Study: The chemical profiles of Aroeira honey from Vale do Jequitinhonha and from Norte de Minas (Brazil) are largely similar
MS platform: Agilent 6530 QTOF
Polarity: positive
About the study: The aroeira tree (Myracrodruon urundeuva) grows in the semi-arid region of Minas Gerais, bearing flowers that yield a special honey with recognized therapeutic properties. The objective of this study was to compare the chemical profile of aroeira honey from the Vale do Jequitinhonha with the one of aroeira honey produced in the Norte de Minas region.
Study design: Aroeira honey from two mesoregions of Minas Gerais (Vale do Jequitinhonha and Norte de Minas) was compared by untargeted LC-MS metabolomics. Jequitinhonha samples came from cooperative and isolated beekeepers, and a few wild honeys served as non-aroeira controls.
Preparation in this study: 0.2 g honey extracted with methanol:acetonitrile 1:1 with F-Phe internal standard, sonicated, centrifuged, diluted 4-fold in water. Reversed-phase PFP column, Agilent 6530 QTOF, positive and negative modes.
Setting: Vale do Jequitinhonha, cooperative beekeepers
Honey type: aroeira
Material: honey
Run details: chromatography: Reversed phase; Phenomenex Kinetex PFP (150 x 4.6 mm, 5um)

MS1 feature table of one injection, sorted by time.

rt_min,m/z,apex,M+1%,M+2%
2.69,649.128,1.1e3,-,-
2.69,577.105,1.0e3,-,-
2.69,387.092,1.0e3,-,-
2.69,425.107,1.0e3,-,-
2.69,741.156,1.0e3,-,-
2.69,451.111,3.7e3,-,-
2.69,354.105,3.6e3,32,-
2.69,114.092,3.0e3,-,-
2.69,331.060,2.7e3,-,-
2.69,264.144,2.4e3,-,-
2.69,188.091,2.0e3,-,-
2.69,325.113,1.8e3,-,-
2.69,394.169,1.8e3,-,-
2.69,396.186,1.7e3,-,-
2.69,453.111,1.7e3,-,-
2.69,369.030,1.7e3,-,-
2.69,271.041,1.6e3,-,-
2.69,279.000,1.5e3,-,-
2.69,622.167,1.4e3,-,-
2.69,529.225,1.4e3,-,-
2.69,283.040,1.3e3,-,-
2.70,337.021,2.9e3,-,-
2.70,274.128,2.4e3,-,-
2.70,245.052,2.4e3,-,-
2.70,289.001,2.3e3,-,-
2.70,289.051,2.2e3,-,-
2.70,229.029,2.1e3,-,-
2.70,370.082,2.1e3,-,-
2.70,739.159,2.1e3,-,-
2.70,361.082,2.1e3,-,-
2.70,146.117,1.9e3,-,-
2.70,125.047,1.9e3,-,-
2.70,1047.292,1.8e3,48,-
2.70,435.635,1.7e3,70,-
2.70,581.097,1.7e3,-,-
2.70,271.045,1.6e3,-,-
2.70,657.071,1.6e3,-,-
2.70,453.118,1.4e3,-,-
2.70,369.079,1.3e3,-,-
2.70,140.963,1.3e3,-,-
2.70,301.051,1.3e3,-,-
2.70,152.071,1.2e3,-,-
2.70,361.153,1.1e3,-,-
2.70,589.126,1.1e3,-,-
2.71,261.029,3.9e3,-,-
2.71,397.043,3.0e3,-,-
2.71,124.992,2.7e3,-,-
2.71,280.056,2.6e3,-,-
2.71,502.153,2.3e3,-,-
2.71,641.100,2.2e3,-,-
2.71,293.170,1.7e3,-,-
2.71,364.094,1.7e3,-,-
2.71,126.091,1.4e3,-,-
2.71,144.022,1.3e3,-,-
2.71,112.994,1.3e3,-,-
2.71,274.062,1.2e3,-,-
2.71,442.110,1.0e3,-,-
2.72,114.948,3.5e3,-,-
2.72,273.075,2.8e3,-,-
2.72,295.014,2.2e3,-,-
2.72,171.021,1.8e3,-,-
2.72,200.546,1.8e3,-,-
2.72,387.039,1.7e3,-,-
2.72,241.028,1.7e3,-,-
2.72,207.031,1.6e3,-,-
2.72,286.093,1.6e3,-,-
2.72,435.018,1.5e3,-,-
2.72,354.606,1.1e3,-,-
2.72,202.107,1.1e3,-,-
2.72,821.158,9.5e2,-,-
2.73,281.571,3.8e3,-,-
2.73,234.990,3.6e3,-,-
2.73,277.050,3.2e3,-,-
2.73,597.109,2.3e3,-,-
2.73,158.081,2.2e3,-,-
2.73,110.063,2.1e3,-,-
2.73,183.050,2.0e3,-,-
2.73,321.051,2.0e3,-,-
2.73,110.012,1.8e3,-,-
2.73,126.970,1.7e3,-,-
2.73,217.030,1.2e3,-,-
2.73,273.028,1.1e3,-,-
2.73,595.077,1.1e3,-,-
2.73,396.035,9.6e2,-,-
2.74,707.221,3.4e3,-,-
2.74,114.998,2.3e3,-,-
2.74,495.019,2.0e3,-,-
2.74,280.094,1.9e3,-,-
2.74,112.076,1.9e3,-,-
2.74,101.007,1.9e3,-,-
2.74,243.017,1.8e3,-,-
2.74,176.968,1.6e3,-,-
2.74,379.033,1.5e3,-,-
2.74,236.150,1.4e3,-,-
2.74,599.109,1.3e3,-,-
2.74,168.957,1.2e3,-,-
2.74,921.218,1.0e3,-,-
2.74,107.050,9.8e2,-,-
2.74,437.119,9.7e2,-,-
2.74,350.074,9.4e2,-,-
2.74,433.020,2.8e3,-,-
2.74,291.039,2.6e3,-,-
2.74,295.011,2.2e3,-,-
2.74,211.017,1.7e3,-,-
2.74,161.060,1.6e3,-,-
2.74,101.023,1.4e3,-,-
2.74,301.012,1.4e3,-,-
2.74,259.113,1.3e3,-,-
2.74,234.145,1.1e3,-,-
2.74,463.068,1.0e3,-,-
2.74,109.067,9.6e2,-,-
2.74,309.012,9.5e2,-,-
2.75,146.024,2.7e3,-,-
2.75,282.073,1.6e3,-,-
2.75,252.957,1.5e3,-,-
2.75,205.057,1.4e3,-,-
2.75,136.991,1.0e3,-,-
2.76,145.009,3.7e3,-,-
2.76,219.018,3.2e3,-,-
2.76,173.029,2.8e3,-,-
2.76,161.030,2.4e3,-,-
2.76,159.024,2.0e3,-,-
2.76,321.047,1.8e3,-,-
2.76,175.020,1.6e3,-,-
2.76,137.017,1.6e3,-,-
2.76,147.083,1.1e3,-,-
2.76,362.149,9.7e2,-,-
2.77,152.986,3.2e3,-,-
2.77,199.020,1.9e3,-,-
2.77,479.046,1.7e3,-,-
2.77,585.114,1.4e3,-,-
2.77,759.161,1.4e3,-,-
2.77,417.048,1.4e3,-,-
2.77,188.970,1.3e3,-,-
2.77,310.144,1.1e3,-,-
2.78,205.031,1.6e3,-,-
2.78,131.017,1.2e3,-,-
2.78,259.081,1.1e3,-,-
2.78,276.140,9.9e2,-,-
2.79,577.151,1.5e3,46,-
2.79,152.024,1.4e3,-,-
2.79,172.003,1.2e3,-,-
2.79,113.023,1.1e3,-,-
2.79,218.980,9.5e2,-,-
2.80,187.018,3.9e3,-,-
2.80,167.021,2.5e3,-,-
2.80,364.089,1.9e3,-,-
2.80,265.050,1.4e3,-,-
2.80,156.958,1.2e3,-,-
2.80,197.039,1.2e3,-,-
2.80,127.075,1.1e3,-,-
2.80,140.023,1.1e3,-,-
2.80,386.096,1.1e3,-,-
2.80,192.046,1.1e3,-,-
2.80,282.076,1.0e3,-,-
2.80,247.081,9.3e2,-,-
2.80,122.097,2.2e3,-,-
2.80,273.069,2.2e3,-,-
2.80,133.050,2.1e3,-,-
2.80,608.194,1.8e3,-,-
2.80,377.104,1.7e3,-,-
2.80,368.111,1.6e3,-,-
2.80,137.060,1.4e3,-,-
2.80,152.072,1.3e3,-,-
2.80,183.022,1.2e3,-,-
2.81,422.166,2.7e3,-,-
2.81,415.101,2.6e3,-,-
2.81,161.027,2.4e3,-,-
2.81,170.033,2.2e3,-,-
2.81,627.122,1.5e3,-,-
2.81,188.092,1.2e3,-,-
2.81,176.033,1.2e3,-,-
2.81,103.039,1.0e3,-,-
2.82,309.051,2.4e3,-,-
2.82,204.979,1.6e3,-,-
2.82,205.029,1.4e3,-,-
2.82,641.098,1.3e3,-,-
2.82,393.296,1.1e3,-,-
2.82,217.094,9.8e2,-,-
2.83,185.038,3.1e3,-,-
2.83,249.031,3.0e3,-,-
2.83,128.986,2.9e3,-,-
2.83,265.001,2.8e3,-,-
2.83,295.060,2.5e3,-,-
2.83,465.068,2.5e3,-,-
2.83,397.095,2.4e3,-,-
2.83,287.071,2.2e3,-,-
2.83,337.023,2.1e3,-,-
2.83,923.012,1.7e3,-,-
2.83,230.103,1.6e3,-,-
2.83,325.071,1.6e3,-,-
2.83,329.172,1.0e3,-,-
2.84,307.061,2.8e3,-,-
2.84,411.093,1.7e3,-,-
2.84,325.022,1.7e3,-,-
2.84,300.979,1.6e3,-,-
2.84,259.082,1.3e3,-,-
2.84,275.997,1.2e3,-,-
2.84,527.066,1.1e3,-,-
2.84,183.027,1.1e3,-,-
2.85,319.100,3.0e3,-,-
2.85,124.040,2.5e3,-,-
2.85,198.088,1.9e3,-,-
2.85,198.112,1.9e3,-,-
2.85,390.138,1.8e3,-,-
2.85,126.970,1.7e3,-,-
2.85,245.056,1.5e3,-,-
2.85,174.991,1.3e3,-,-
2.85,427.073,1.2e3,-,-
2.85,301.051,1.2e3,-,-
2.85,283.039,1.2e3,-,-
2.85,110.048,3.3e3,-,-
2.85,280.092,1.8e3,-,-
2.85,368.115,1.5e3,-,-
2.85,243.015,1.5e3,-,-
2.85,387.041,1.3e3,-,-
2.85,114.967,1.1e3,-,-
2.85,310.148,1.0e3,-,-
2.85,423.066,1.0e3,-,-
2.85,319.147,9.8e2,-,-
2.86,265.021,2.8e3,-,-
2.86,279.041,2.4e3,-,-
2.86,393.100,2.0e3,-,-
2.86,290.095,1.3e3,-,-
2.87,305.084,3.3e3,-,-
2.87,140.986,2.5e3,-,-
2.87,361.085,1.9e3,-,-
2.87,319.062,1.6e3,-,-
2.87,393.300,1.5e3,-,-
2.87,185.004,1.1e3,-,-
2.88,108.045,3.4e3,-,-
2.88,451.031,2.5e3,-,-
2.88,332.968,2.1e3,-,-
2.88,280.063,1.8e3,-,-
2.88,254.994,1.5e3,-,-
2.88,511.161,1.4e3,-,-
2.88,212.925,1.3e3,-,-
2.88,557.149,1.2e3,-,-
2.88,179.068,1.1e3,-,-
2.89,361.078,2.1e3,-,-
2.89,143.082,1.9e3,-,-
2.89,142.087,1.5e3,-,-
2.89,188.091,1.5e3,-,-
2.89,139.015,1.0e3,-,-
2.89,175.017,9.9e2,-,-
2.90,120.054,1.5e3,-,-
2.90,168.959,1.3e3,-,-
2.90,159.024,1.7e3,-,-
2.90,313.101,1.1e3,-,-
2.90,453.028,1.1e3,-,-
2.90,218.103,1.0e3,-,-
2.91,205.059,1.8e3,-,-
2.91,333.076,1.8e3,-,-
2.91,144.981,1.4e3,-,-
2.91,234.147,1.2e3,-,-
2.91,207.030,1.2e3,-,-
2.91,142.993,1.1e3,-,-
2.91,313.048,1.0e3,-,-
2.91,151.038,9.9e2,-,-
2.92,114.092,2.2e3,-,-
2.92,100.933,2.0e3,-,-
2.92,279.038,1.9e3,-,-
2.92,259.088,1.4e3,-,-
2.92,160.099,1.1e3,-,-
2.92,243.940,9.8e2,-,-
2.92,183.052,9.6e2,-,-
2.93,497.057,3.4e3,21,-
2.93,187.020,2.8e3,-,-
2.93,291.040,1.7e3,-,-
2.93,271.040,1.2e3,-,-
2.93,182.536,1.1e3,-,-
2.93,387.042,1.0e3,-,-
2.94,244.117,2.1e3,-,-
2.94,280.141,1.9e3,-,-
2.94,244.942,1.9e3,-,-
2.94,112.993,1.4e3,-,-
2.94,125.023,1.3e3,-,-
2.94,127.073,1.2e3,-,-
2.94,163.061,9.4e2,-,-
2.95,200.092,2.1e3,-,-
2.95,176.967,1.7e3,-,-
2.95,259.082,1.6e3,-,-
2.95,301.017,1.5e3,-,-
2.95,112.954,1.0e3,-,-
2.95,290.091,1.0e3,-,-
2.95,439.052,9.6e2,-,-
2.95,307.067,9.3e2,-,-
2.96,348.099,2.5e3,-,-
2.96,130.084,1.1e3,-,-
2.96,495.020,1.1e3,-,-
2.96,481.078,1.0e3,-,-
2.96,296.124,3.4e3,-,-
2.96,126.055,1.7e3,-,-
2.96,274.093,1.3e3,-,-
2.96,180.066,1.3e3,-,-
2.96,423.109,1.2e3,-,-
2.96,185.007,1.1e3,-,-
2.96,208.040,1.1e3,-,-
2.96,196.951,9.8e2,-,-
2.97,126.091,3.2e3,-,-
2.97,122.096,2.6e3,-,-
2.97,252.957,1.8e3,-,-
2.97,217.119,1.7e3,-,-
2.97,189.015,1.5e3,-,-
2.97,239.019,1.2e3,-,-
2.97,145.104,1.1e3,-,-
2.97,137.018,1.0e3,-,-
2.97,273.181,9.3e2,-,-
2.98,336.098,1.8e3,-,-
2.98,109.943,1.3e3,-,-
2.98,122.967,1.3e3,-,-
2.98,351.072,1.2e3,-,-
2.98,350.116,1.2e3,-,-
2.98,136.077,1.2e3,-,-
2.98,322.148,1.1e3,-,-
2.99,144.980,1.6e3,-,-
2.99,295.011,1.2e3,-,-
2.99,113.060,1.0e3,-,-
2.99,364.090,9.4e2,-,-
2.99,223.063,9.3e2,-,-
3.00,211.019,9.5e2,-,-
3.01,245.062,2.3e3,-,-
3.01,247.079,2.0e3,-,-
3.01,460.202,1.6e3,-,-
3.01,333.114,1.4e3,-,-
3.01,272.964,2.1e3,-,-
3.01,150.077,1.3e3,-,-
3.02,203.097,1.9e3,-,-
3.02,130.051,1.5e3,-,-
3.02,290.160,1.3e3,-,-
3.03,317.086,3.6e3,-,-
3.03,189.010,1.5e3,-,-
3.03,105.034,1.1e3,-,-
3.03,361.073,9.8e2,-,-
3.03,173.033,9.4e2,-,-
3.04,146.087,2.5e3,-,-
3.04,215.013,9.6e2,-,-
3.04,196.956,9.5e2,-,-
3.05,249.041,1.6e3,-,-
3.05,292.110,1.3e3,-,-
3.05,202.108,9.9e2,-,-
3.06,265.024,3.8e3,-,-
3.06,172.097,3.7e3,-,-
3.06,144.066,3.0e3,-,-
3.06,130.992,2.4e3,-,-
3.06,159.023,1.8e3,-,-
3.06,278.120,1.6e3,-,-
3.06,141.007,1.3e3,-,-
3.06,114.061,1.1e3,-,-
3.06,294.111,9.8e2,-,-
3.07,377.106,3.0e3,-,-
3.07,212.925,1.4e3,-,-
3.07,261.121,1.3e3,-,-
3.07,316.995,3.7e3,-,-
3.07,128.952,1.7e3,-,-
3.07,180.976,1.4e3,-,-
3.07,174.990,1.3e3,-,-
3.07,101.007,1.2e3,-,-
3.07,394.171,1.2e3,-,-
3.07,289.052,1.1e3,-,-
3.07,175.021,1.1e3,-,-
3.07,427.082,1.0e3,-,-
3.07,287.072,1.0e3,-,-
3.08,301.020,1.6e3,-,-
3.08,415.077,1.5e3,-,-
3.08,382.147,1.4e3,-,-
3.09,261.095,2.0e3,-,-
3.09,301.015,2.0e3,-,-
3.10,314.086,2.5e3,-,-
3.10,112.996,1.3e3,-,-
3.10,318.132,1.2e3,-,-
3.10,112.955,1.1e3,-,-
3.10,174.110,1.1e3,-,-
3.11,109.051,1.5e3,-,-
3.11,180.974,1.5e3,-,-
3.12,298.116,3.3e3,-,-
3.12,182.036,1.4e3,-,-
3.12,113.022,1.2e3,-,-
3.12,427.078,1.1e3,-,-
3.12,156.099,1.4e3,-,-
3.12,128.107,1.1e3,-,-
3.12,178.074,9.6e2,-,-
3.13,156.102,1.7e3,-,-
3.13,174.038,1.4e3,-,-
3.13,332.135,1.3e3,-,-
3.13,125.071,1.2e3,-,-
3.13,178.099,1.1e3,-,-
3.14,198.113,2.1e3,-,-
3.15,122.097,2.5e3,-,-
3.15,219.049,1.7e3,-,-
3.15,122.967,1.7e3,-,-
3.15,109.944,1.5e3,-,-
3.15,290.092,1.4e3,-,-
3.15,242.063,1.3e3,-,-
3.16,281.143,3.3e3,28,-
3.16,121.029,2.6e3,-,-
3.16,125.069,1.3e3,-,-
3.16,241.027,9.5e2,-,-
3.17,264.134,3.2e3,-,-
3.17,158.997,3.1e3,-,-
